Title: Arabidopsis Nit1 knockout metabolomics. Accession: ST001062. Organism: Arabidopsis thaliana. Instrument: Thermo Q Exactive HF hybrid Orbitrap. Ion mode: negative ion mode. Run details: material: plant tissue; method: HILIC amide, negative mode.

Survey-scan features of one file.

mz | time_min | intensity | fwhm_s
239.077 | 8.92 | 7.4e5 | 11
243.018 | 8.93 | 1.0e6 | 3
217.083 | 8.93 | 4.2e5 | 3
469.089 | 8.93 | 3.2e5 | 3
267.072 | 8.95 | 3.7e6 | 2
328.059 | 8.95 | 5.2e5 | 3
330.068 | 8.95 | 3.9e5 | 2
132.984 | 8.95 | 2.5e5 | 3
391.055 | 8.95 | 2.4e5 | 4
166.974 | 8.97 | 1.0e6 | 5
133.008 | 8.97 | 2.6e5 | 7
146.965 | 8.97 | 1.4e6 | 2
370.111 | 8.97 | 4.7e5 | 4
229.012 | 8.97 | 3.0e5 | 7
323.029 | 8.98 | 9.8e5 | 3
133.017 | 8.98 | 4.9e5 | 2
113.034 | 9.00 | 5.1e5 | 1
133.019 | 9.00 | 2.6e5 | 12
485.164 | 9.01 | 2.8e6 | 2
224.067 | 9.01 | 1.1e6 | 2
507.146 | 9.01 | 7.0e5 | 2
89.023 | 9.01 | 4.1e5 | 4
60.519 | 9.01 | 2.6e5 | 2
132.986 | 9.01 | 2.5e5 | 11
480.148 | 9.01 | 2.4e5 | 2
134.017 | 9.02 | 1.2e6 | 4
231.932 | 9.02 | 9.1e5 | 15
264.060 | 9.02 | 5.6e5 | 3
91.002 | 9.03 | 2.0e6 | 3
327.056 | 9.03 | 4.2e5 | 4
96.968 | 9.04 | 4.0e5 | 4
276.073 | 9.04 | 2.8e5 | 3
164.056 | 9.04 | 2.6e5 | 3
112.984 | 9.04 | 5.2e5 | 10
203.067 | 9.07 | 4.2e5 | 8
91.002 | 9.07 | 2.0e6 | 5
193.035 | 9.07 | 8.7e5 | 11
145.061 | 9.07 | 5.4e5 | 8
89.023 | 9.07 | 5.1e5 | 5
353.037 | 9.07 | 4.1e5 | 5
474.147 | 9.07 | 2.5e5 | 4
307.115 | 9.08 | 3.4e6 | 4
275.041 | 9.08 | 1.1e6 | 6
134.042 | 9.08 | 1.0e6 | 3
114.018 | 9.08 | 9.7e5 | 4
278.052 | 9.08 | 9.7e5 | 4
251.041 | 9.08 | 9.0e5 | 4
91.058 | 9.08 | 7.7e5 | 3
87.007 | 9.08 | 6.8e5 | 5
163.024 | 9.08 | 6.6e5 | 6
71.012 | 9.08 | 6.3e5 | 5
168.980 | 9.08 | 6.3e5 | 4
75.007 | 9.08 | 6.2e5 | 4
209.030 | 9.08 | 5.5e5 | 5
290.069 | 9.08 | 5.5e5 | 3
319.031 | 9.08 | 4.9e5 | 5
335.026 | 9.08 | 4.8e5 | 4
177.040 | 9.08 | 4.4e5 | 5
241.047 | 9.08 | 4.2e5 | 5
303.024 | 9.08 | 4.1e5 | 4
305.045 | 9.08 | 3.8e5 | 5
173.008 | 9.08 | 3.5e5 | 6
217.083 | 9.08 | 3.3e5 | 5
235.046 | 9.08 | 3.3e5 | 5
385.045 | 9.08 | 3.3e5 | 2
118.997 | 9.08 | 3.0e5 | 5
188.056 | 9.08 | 3.0e5 | 6
261.073 | 9.08 | 2.8e5 | 5
88.987 | 9.08 | 2.8e5 | 5
231.955 | 9.08 | 2.8e5 | 3
187.941 | 9.08 | 2.7e5 | 15
161.056 | 9.08 | 2.6e5 | 2
317.015 | 9.08 | 2.4e5 | 4
287.050 | 9.09 | 2.7e6 | 3
202.035 | 9.09 | 5.2e5 | 5
251.989 | 9.09 | 3.2e5 | 5
272.958 | 9.09 | 2.7e5 | 4
105.018 | 9.09 | 2.5e5 | 6
232.046 | 9.09 | 2.4e5 | 5
131.045 | 9.10 | 2.6e5 | 4
218.012 | 9.11 | 4.2e5 | 4
100.932 | 9.11 | 4.1e5 | 14
238.019 | 9.11 | 3.0e5 | 4
187.119 | 9.11 | 2.7e6 | 2
217.007 | 9.11 | 1.2e6 | 5
293.099 | 9.11 | 9.8e5 | 4
146.965 | 9.11 | 3.0e5 | 2
250.116 | 9.11 | 2.5e5 | 2
128.034 | 9.12 | 2.0e6 | 8
192.023 | 9.12 | 5.6e5 | 5
245.054 | 9.12 | 5.0e5 | 2
266.088 | 9.12 | 4.2e5 | 4
111.008 | 9.12 | 3.8e5 | 5
315.097 | 9.12 | 2.9e5 | 2
195.002 | 9.12 | 2.8e5 | 5
223.046 | 9.12 | 2.7e5 | 5
271.050 | 9.12 | 2.5e5 | 3
203.019 | 9.13 | 3.1e6 | 2
78.957 | 9.13 | 9.5e5 | 3
230.007 | 9.13 | 6.7e5 | 2
262.057 | 9.13 | 4.7e5 | 2
250.093 | 9.13 | 3.8e5 | 2
228.064 | 9.14 | 3.2e6 | 3
168.042 | 9.14 | 1.5e6 | 3
405.092 | 9.14 | 5.8e5 | 3
439.086 | 9.14 | 4.4e5 | 2
335.039 | 9.14 | 3.6e5 | 1
362.037 | 9.14 | 2.4e5 | 3
233.151 | 9.14 | 1.1e6 | 3
475.990 | 9.14 | 9.0e5 | 10
166.974 | 9.14 | 4.5e5 | 3
280.036 | 9.15 | 9.2e5 | 5
285.122 | 9.15 | 3.6e5 | 2
178.939 | 9.16 | 1.1e6 | 7
142.974 | 9.16 | 7.3e5 | 5
378.013 | 9.16 | 4.2e5 | 6
97.973 | 9.16 | 3.2e5 | 5
481.077 | 9.16 | 3.0e5 | 2
488.878 | 9.16 | 3.0e5 | 8
512.823 | 9.16 | 2.9e5 | 7
73.231 | 9.16 | 2.6e5 | 7
97.231 | 9.16 | 2.5e5 | 6
96.706 | 9.16 | 2.4e5 | 6
213.078 | 9.16 | 3.4e5 | 4
164.956 | 9.16 | 3.0e5 | 13
98.973 | 9.18 | 1.6e6 | 4
80.962 | 9.18 | 2.6e5 | 4
194.199 | 9.18 | 2.4e5 | 6
172.061 | 9.18 | 1.6e6 | 3
194.938 | 9.18 | 1.2e6 | 8
96.965 | 9.18 | 1.1e6 | 5
194.935 | 9.18 | 1.0e6 | 5
182.012 | 9.18 | 9.6e5 | 2
176.926 | 9.19 | 1.8e6 | 3
96.985 | 9.19 | 1.6e6 | 3
390.901 | 9.19 | 1.3e6 | 8
513.123 | 9.19 | 6.1e5 | 2
461.152 | 9.19 | 2.5e5 | 2
128.034 | 9.20 | 2.2e6 | 2
158.924 | 9.20 | 1.4e6 | 7
101.023 | 9.20 | 9.6e5 | 5
104.034 | 9.20 | 4.7e5 | 19
194.959 | 9.20 | 4.1e5 | 8
414.846 | 9.20 | 4.0e5 | 7
254.070 | 9.20 | 3.3e5 | 2
330.880 | 9.20 | 2.5e5 | 8
194.993 | 9.21 | 4.7e5 | 3
140.011 | 9.21 | 3.1e5 | 13
391.076 | 9.22 | 3.9e5 | 10
473.152 | 9.22 | 3.8e5 | 3
362.037 | 9.22 | 2.5e5 | 5
174.937 | 9.23 | 6.0e5 | 3
176.980 | 9.23 | 2.8e5 | 4
314.906 | 9.25 | 1.5e6 | 10
412.883 | 9.25 | 1.2e6 | 8
573.967 | 9.25 | 3.9e5 | 10
261.073 | 9.25 | 3.4e5 | 9
364.066 | 9.25 | 3.2e5 | 9
184.985 | 9.25 | 2.8e5 | 8
216.928 | 9.26 | 5.8e5 | 14
428.857 | 9.26 | 2.9e5 | 8
159.964 | 9.26 | 1.0e6 | 8
301.020 | 9.27 | 6.8e5 | 7
196.894 | 9.27 | 6.2e5 | 8
406.076 | 9.27 | 4.1e5 | 8
149.045 | 9.27 | 3.9e5 | 6
140.982 | 9.27 | 3.6e5 | 3
300.049 | 9.28 | 9.3e5 | 5
398.026 | 9.28 | 7.4e5 | 5
115.003 | 9.28 | 6.6e5 | 7
308.099 | 9.28 | 6.6e5 | 8
293.045 | 9.29 | 6.3e5 | 3
263.041 | 9.29 | 3.0e5 | 3
276.989 | 9.29 | 7.0e5 | 4
252.039 | 9.31 | 7.5e5 | 5
203.067 | 9.31 | 6.7e5 | 3
155.065 | 9.31 | 5.3e5 | 5
455.991 | 9.31 | 4.1e5 | 4
128.034 | 9.32 | 2.1e6 | 10
101.023 | 9.32 | 1.1e6 | 16
154.974 | 9.32 | 5.1e5 | 1
209.030 | 9.32 | 3.9e5 | 6
263.017 | 9.32 | 3.2e5 | 8
235.046 | 9.32 | 2.9e5 | 6
293.028 | 9.32 | 2.8e5 | 10
237.061 | 9.33 | 9.1e5 | 12
273.025 | 9.33 | 3.6e5 | 6
319.031 | 9.33 | 3.4e5 | 9
439.086 | 9.36 | 3.3e6 | 2
387.115 | 9.36 | 3.0e6 | 2
341.109 | 9.36 | 1.9e6 | 2
231.932 | 9.36 | 6.7e5 | 6
537.063 | 9.36 | 6.1e5 | 2
115.003 | 9.36 | 1.4e6 | 7
467.035 | 9.37 | 3.2e5 | 2
404.105 | 9.38 | 2.5e6 | 3
217.058 | 9.38 | 2.7e5 | 1
135.048 | 9.39 | 9.0e5 | 5
89.023 | 9.39 | 4.9e5 | 5
188.056 | 9.39 | 3.3e5 | 5
